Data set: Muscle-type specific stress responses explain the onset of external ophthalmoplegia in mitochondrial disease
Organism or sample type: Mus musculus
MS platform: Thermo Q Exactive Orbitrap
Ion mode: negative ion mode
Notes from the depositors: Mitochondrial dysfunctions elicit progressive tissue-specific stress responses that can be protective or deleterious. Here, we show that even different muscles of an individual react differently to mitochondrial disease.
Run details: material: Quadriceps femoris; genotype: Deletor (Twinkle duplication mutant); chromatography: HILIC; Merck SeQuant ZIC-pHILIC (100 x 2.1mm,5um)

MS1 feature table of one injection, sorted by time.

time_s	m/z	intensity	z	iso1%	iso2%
392	364.065	2.1e5	-	-	-
392	169.098	1.8e5	-	-	-
393	60.980	8.4e6	-	-	-
393	202.109	7.6e5	-	-	-
393	308.073	4.0e5	-	-	-
396	264.109	7.7e5	-	-	-
396	165.077	2.8e5	-	-	-
397	163.061	9.4e5	-	-	-
398	100.986	6.4e6	-	-	-
398	72.970	3.3e5	-	-	-
400	59.014	3.4e6	-	-	-
400	140.978	4.5e5	-	-	-
401	166.054	9.3e5	-	-	-
401	260.880	3.0e5	-	-	-
404	59.985	5.1e5	-	-	-
404	297.157	4.9e5	-	-	-
404	59.997	4.4e5	-	-	-
405	60.980	4.8e6	-	-	-
405	146.046	4.4e6	-	-	-
406	184.930	2.1e5	-	-	-
407	60.995	5.1e6	-	-	-
407	161.958	3.4e5	-	-	-
410	61.006	7.9e6	-	-	-
410	138.942	1.2e6	-	-	-
411	146.046	6.8e6	1	8	-
411	100.986	5.3e6	-	-	-
411	204.913	1.7e6	-	-	-
412	59.014	3.0e6	-	-	-
412	116.072	8.6e5	-	-	-
413	119.035	6.7e5	-	-	-
415	178.072	5.1e5	-	-	-
416	121.030	1.3e6	-	-	-
418	148.044	4.3e6	-	-	-
419	124.992	4.0e6	-	-	-
420	157.124	5.0e5	-	-	-
420	126.987	3.0e5	-	-	-
421	59.014	2.9e6	-	-	-
421	233.078	2.8e5	-	-	-
422	289.056	2.2e6	1	13	-
422	329.048	8.6e5	-	-	-
422	268.070	5.1e5	-	-	-
423	345.022	8.6e5	-	-	-
423	557.137	6.9e5	-	-	-
423	157.013	5.0e5	-	-	-
423	410.994	4.5e5	-	-	-
423	209.024	3.3e5	-	-	-
425	535.154	2.0e6	-	-	-
425	349.020	3.4e5	-	-	-
426	189.041	8.2e5	-	-	-
426	404.986	5.0e5	-	-	-
427	60.980	8.5e6	-	-	-
427	305.030	2.9e6	1	19	10
427	351.056	1.5e6	-	-	-
427	389.012	7.0e5	-	-	-
427	573.111	5.6e5	-	-	-
428	191.020	1.8e6	-	-	-
428	163.061	9.5e5	-	-	-
428	367.030	7.2e5	-	-	-
428	536.157	4.0e5	-	-	-
428	307.066	3.3e5	-	-	-
429	60.980	3.6e6	-	-	-
429	129.019	1.0e6	-	-	-
433	59.014	3.5e6	-	-	-
433	129.056	5.0e5	-	-	-
434	185.022	2.5e5	-	-	-
435	166.054	7.7e5	-	-	-
435	60.021	3.9e5	-	-	-
435	162.077	3.0e5	-	-	-
436	60.980	8.5e6	-	-	-
436	61.006	6.6e6	-	-	-
437	75.009	1.4e6	-	-	-
439	182.931	2.1e6	-	-	-
439	200.942	5.9e5	-	-	-
440	304.870	4.1e5	-	-	-
441	89.024	7.4e5	-	-	-
443	161.958	4.2e5	-	-	-
443	155.046	3.9e5	-	-	-
443	115.040	2.8e5	-	-	-
444	227.202	4.2e5	-	-	-
444	143.108	4.1e5	-	-	-
444	96.970	4.0e5	-	-	-
446	121.030	1.2e6	-	-	-
446	225.065	6.7e5	-	-	-
446	136.040	4.7e5	-	-	-
447	226.084	2.2e5	-	-	-
448	203.083	6.1e6	1	13	-
448	160.950	3.7e6	-	-	-
448	241.039	1.8e6	-	-	-
448	137.036	5.4e5	-	-	-
448	89.047	3.3e5	-	-	-
448	237.125	3.1e5	-	-	-
448	281.031	2.7e5	-	-	-
449	139.976	5.8e6	-	-	-
450	116.960	6.2e6	-	-	-
450	222.885	5.1e5	-	-	-
454	61.005	5.8e6	-	-	-
454	199.038	5.5e6	1	8	-
455	276.854	5.8e5	-	-	-
456	61.006	8.5e6	-	-	-
456	60.981	6.8e6	-	-	-
456	236.994	6.7e5	-	-	-
457	60.988	1.9e6	-	-	-
457	138.942	1.5e6	-	-	-
457	222.098	1.1e6	-	-	-
457	260.880	4.4e5	-	-	-
458	89.023	9.3e5	-	-	-
458	320.844	8.9e5	-	-	-
460	59.014	2.9e6	-	-	-
460	358.800	5.7e5	-	-	-
461	220.887	2.8e6	-	-	-
462	163.061	4.0e6	1	6	-
462	80.965	5.4e5	-	-	-
463	116.960	8.2e6	-	-	-
466	101.025	2.3e5	-	-	-
467	175.073	2.6e5	-	-	-
468	115.004	2.0e6	-	-	-
469	95.986	5.8e6	-	-	-
469	71.014	5.6e5	-	-	-
470	160.949	6.6e6	-	-	-
470	242.078	2.4e6	-	-	-
470	188.982	1.1e6	-	-	-
470	250.982	6.5e5	-	-	-
470	288.938	4.2e5	-	-	-
470	152.023	1.7e5	-	-	-
471	244.949	7.1e5	-	-	-
473	152.996	7.1e5	-	-	-
473	326.895	3.4e5	-	-	-
473	151.023	3.4e5	-	-	-
474	280.034	4.8e5	-	-	-
474	101.061	3.6e5	-	-	-
474	236.855	3.1e5	-	-	-
474	110.036	2.3e5	-	-	-
475	282.888	5.0e5	-	-	-
476	59.014	2.7e6	-	-	-
476	168.007	2.3e5	-	-	-
477	95.986	7.2e6	-	-	-
477	116.072	5.1e6	-	-	-
477	93.046	2.7e5	-	-	-
478	154.916	2.4e6	-	-	-
478	227.202	3.8e5	-	-	-
478	160.953	3.0e5	-	-	-
478	262.904	2.9e5	-	-	-
480	420.800	5.0e5	-	-	-
480	75.009	3.5e5	-	-	-
481	187.098	7.8e5	-	-	-
481	159.966	2.8e5	-	-	-
482	95.986	7.8e6	-	-	-
482	243.062	1.7e6	-	-	-
482	62.013	4.8e5	-	-	-
482	89.047	2.7e5	-	-	-
484	91.022	4.7e5	-	-	-
484	60.021	4.3e5	-	-	-
484	160.946	2.6e5	-	-	-
485	199.909	3.8e5	-	-	-
485	128.036	2.0e5	-	-	-
487	105.020	8.0e5	-	-	-
489	179.056	4.4e5	-	-	-
489	89.002	3.1e5	-	-	-
489	236.867	2.8e5	-	-	-
490	143.046	8.7e5	-	-	-
490	128.072	3.9e5	-	-	-
490	163.061	3.6e5	-	-	-
492	61.006	6.0e6	-	-	-
492	233.078	1.6e6	-	-	-
492	101.061	3.9e5	-	-	-
492	271.034	3.1e5	-	-	-
496	60.996	3.5e6	-	-	-
496	60.988	1.9e6	-	-	-
496	143.108	2.9e5	-	-	-
496	144.991	2.4e5	-	-	-
497	61.005	8.4e6	-	-	-
498	172.926	3.1e5	-	-	-
498	139.973	3.0e5	-	-	-
498	89.047	2.4e5	-	-	-
501	96.970	2.8e5	-	-	-
502	60.980	7.5e6	-	-	-
502	61.044	1.0e6	-	-	-
502	168.078	7.1e5	-	-	-
503	437.776	4.4e5	-	-	-
504	400.816	1.2e6	-	-	-
504	238.865	3.8e5	-	-	-
504	227.202	3.2e5	-	-	-
505	576.684	4.3e5	-	-	-
505	85.030	3.0e5	-	-	-
506	59.014	2.8e6	-	-	-
506	118.958	1.6e6	-	-	-
506	160.946	3.7e5	-	-	-
508	256.236	4.8e5	-	-	-
508	517.751	3.9e5	-	-	-
508	129.020	3.3e5	-	-	-
509	600.729	6.8e5	-	-	-
509	60.010	6.2e5	-	-	-
509	200.909	2.5e5	-	-	-
510	489.836	2.9e5	-	-	-
510	59.997	2.9e5	-	-	-
511	135.030	2.4e6	-	-	-
511	151.061	1.2e6	-	-	-
511	451.881	5.1e5	-	-	-
511	514.683	5.0e5	-	-	-
511	214.013	4.1e5	-	-	-
511	351.925	3.9e5	-	-	-
511	103.041	2.6e5	-	-	-
512	389.881	5.2e5	-	-	-
512	487.751	3.4e5	-	-	-
513	161.953	6.4e5	-	-	-
513	360.862	5.8e5	-	-	-
513	486.752	4.7e5	-	-	-
513	85.030	3.3e5	-	-	-
513	556.709	2.8e5	-	-	-
514	199.909	5.4e5	-	-	-
514	700.689	3.3e5	-	-	-
516	144.991	4.0e5	-	-	-
517	538.728	1.2e6	-	-	-
517	505.730	4.5e5	-	-	-
517	524.707	3.8e5	-	-	-
517	299.865	3.2e5	-	-	-
517	118.964	2.4e5	-	-	-
518	676.645	7.5e5	-	-	-
518	292.544	7.2e5	-	-	-
518	437.777	4.4e5	-	-	-
519	177.932	1.6e6	-	-	-
519	498.774	1.6e6	-	-	-
519	636.689	1.2e6	-	-	-
520	254.872	2.0e6	-	-	-
520	674.646	9.7e5	-	-	-
520	638.687	8.9e5	-	-	-
520	156.914	8.6e5	-	-	-
520	138.992	7.4e5	-	-	-
520	698.690	5.1e5	-	-	-
520	80.917	5.0e5	-	-	-
520	78.919	3.5e5	-	-	-
520	432.738	3.4e5	-	-	-
520	468.773	2.2e5	-	-	-
521	118.958	1.9e6	-	-	-
521	430.740	6.7e5	-	-	-
521	162.954	3.6e5	-	-	-
521	440.770	3.1e5	-	-	-
523	141.974	1.8e6	-	-	-
523	140.979	7.5e5	-	-	-
523	500.773	5.6e5	-	-	-
523	738.644	5.0e5	-	-	-
523	576.685	4.4e5	-	-	-
523	525.706	2.9e5	-	-	-
524	436.774	4.9e6	-	-	-
524	612.644	5.5e5	-	-	-
524	455.891	5.1e5	-	-	-
524	614.642	3.8e5	-	-	-
524	75.009	3.7e5	-	-	-
524	340.814	3.4e5	-	-	-
525	298.862	4.9e6	-	-	-
525	119.002	1.3e6	-	-	-
525	273.989	1.2e6	-	-	-
525	376.772	7.9e5	-	-	-
525	555.709	5.1e5	-	-	-
525	227.202	2.6e5	-	-	-
526	218.023	3.5e6	1	11	-
526	474.730	1.4e6	-	-	-
526	97.984	1.1e6	-	-	-
526	355.935	1.1e6	-	-	-
526	294.826	9.5e5	-	-	-
526	512.685	7.9e5	-	-	-
526	317.979	6.5e5	-	-	-
526	115.976	5.9e5	-	-	-
527	336.818	8.1e6	1	6	-
527	154.916	5.1e6	-	-	-
527	398.818	3.1e6	-	-	-
527	374.774	2.4e6	-	-	-
527	476.728	8.4e5	-	-	-
527	736.645	5.5e5	-	-	-
527	256.870	5.2e5	-	-	-
527	575.687	4.3e5	-	-	-
527	712.601	3.9e5	-	-	-
528	260.906	2.1e6	-	-	-
528	536.730	2.1e6	1	38	-
528	438.772	1.7e6	-	-	-
528	598.731	9.5e5	-	-	-
528	191.020	4.2e5	-	-	-
528	505.730	2.1e5	-	-	-
530	292.828	2.7e6	-	-	-
530	506.728	5.5e5	-	-	-
531	183.965	1.0e6	-	-	-
531	129.019	4.7e5	-	-	-
531	172.926	4.5e5	-	-	-
531	197.921	3.6e5	-	-	-
532	162.948	1.9e6	-	-	-
532	181.029	1.6e6	-	-	-
532	101.025	1.1e6	-	-	-
532	574.687	7.7e5	-	-	-
532	262.904	4.2e5	-	-	-
532	179.930	3.3e5	-	-	-
532	457.987	2.6e5	-	-	-
532	89.002	2.6e5	-	-	-
533	60.980	8.1e6	-	-	-
533	220.119	7.0e5	-	-	-
533	200.981	6.8e5	-	-	-
533	158.119	5.4e5	-	-	-
533	242.895	5.0e5	-	-	-
534	72.970	2.8e6	-	-	-
534	222.098	1.1e6	-	-	-
534	240.857	5.5e5	-	-	-
534	60.022	3.6e5	-	-	-
535	117.963	4.1e5	-	-	-
535	346.119	3.8e5	-	-	-
535	99.046	3.1e5	-	-	-
535	74.968	2.6e5	-	-	-
537	200.904	2.5e6	-	-	-
537	188.981	3.8e5	-	-	-
537	118.964	3.0e5	-	-	-
538	338.816	2.8e6	-	-	-
538	487.751	5.3e5	-	-	-
540	300.860	1.2e6	-	-	-
540	159.965	5.6e5	-	-	-
540	173.082	4.3e5	-	-	-
541	96.970	6.6e6	-	-	-
541	173.093	1.2e6	-	-	-
541	448.706	4.4e5	-	-	-
541	98.949	2.2e5	-	-	-
542	167.021	3.6e6	-	-	-
544	245.043	7.8e5	-	-	-
544	368.758	3.6e5	-	-	-
544	116.962	2.5e5	-	-	-
545	372.794	1.0e6	-	-	-
545	139.984	9.5e5	-	-	-
545	412.748	8.7e5	-	-	-
545	510.706	5.8e5	-	-	-
545	348.768	4.9e5	-	-	-
545	450.703	4.1e5	-	-	-
545	572.708	3.3e5	-	-	-
545	550.660	2.8e5	-	-	-
546	113.952	3.0e6	-	-	-
546	314.790	3.8e5	-	-	-
546	190.892	3.3e5	-	-	-
547	228.848	2.7e6	-	-	-
547	230.846	1.2e6	-	-	-
547	115.949	1.1e6	-	-	-
547	234.882	3.8e5	-	-	-
547	610.665	3.5e5	-	-	-
547	474.747	3.2e5	-	-	-
547	92.935	2.7e5	-	-	-
547	166.866	2.4e5	-	-	-
547	129.019	2.4e5	-	-	-
547	574.706	2.3e5	-	-	-
548	90.936	4.9e6	-	-	-
548	134.926	4.6e6	-	-	-
548	172.882	2.6e6	-	-	-
548	110.899	2.5e6	-	-	-
548	272.838	2.0e6	-	-	-
548	92.933	1.7e6	-	-	-
548	136.923	1.6e6	-	-	-
548	246.814	1.4e6	-	-	-
548	248.811	1.1e6	-	-	-
548	274.835	1.0e6	-	-	-
548	384.727	5.9e5	-	-	-
548	366.760	5.8e5	-	-	-
548	304.778	4.7e5	-	-	-
548	164.868	4.2e5	-	-	-
549	98.967	4.0e6	-	-	-
549	108.902	3.6e6	-	-	-
549	113.952	3.1e6	-	-	-
549	310.794	2.3e6	-	-	-
549	410.750	1.4e6	-	-	-
549	302.781	4.0e5	-	-	-
549	486.680	3.4e5	-	-	-
549	74.968	3.0e5	-	-	-
549	322.744	2.6e5	-	-	-
549	238.801	2.3e5	-	-	-
549	240.798	2.2e5	-	-	-
549	448.724	2.1e5	-	-	-
551	139.985	1.6e6	-	-	-
551	312.792	1.6e6	-	-	-
551	174.879	1.2e6	-	-	-
551	374.792	6.2e5	-	-	-
551	386.724	5.0e5	-	-	-
551	346.771	4.9e5	-	-	-
551	512.704	4.3e5	-	-	-
551	165.041	4.1e5	-	-	-
551	200.909	2.1e5	-	-	-
552	143.108	2.7e5	-	-	-
552	487.750	2.6e5	-	-	-
553	60.980	7.9e6	-	-	-
553	472.751	5.1e5	-	-	-
553	191.020	2.8e5	-	-	-
554	102.057	4.6e5	-	-	-
554	75.009	2.9e5	-	-	-
555	216.916	2.1e6	-	-	-
556	612.643	4.5e5	-	-	-
556	60.021	4.4e5	-	-	-
556	218.914	4.2e5	-	-	-
556	160.946	4.1e5	-	-	-
556	59.985	4.0e5	-	-	-
558	776.856	4.8e5	-	-	-
558	236.868	2.5e5	-	-	-
559	614.898	8.1e5	-	-	-
559	85.030	2.3e5	-	-	-
560	60.980	8.4e6	-	-	-
560	676.900	6.6e5	-	-	-
560	540.982	3.8e5	-	-	-
561	476.984	2.4e6	-	-	-
561	538.984	1.7e6	-	-	-
561	576.941	1.6e6	-	-	-
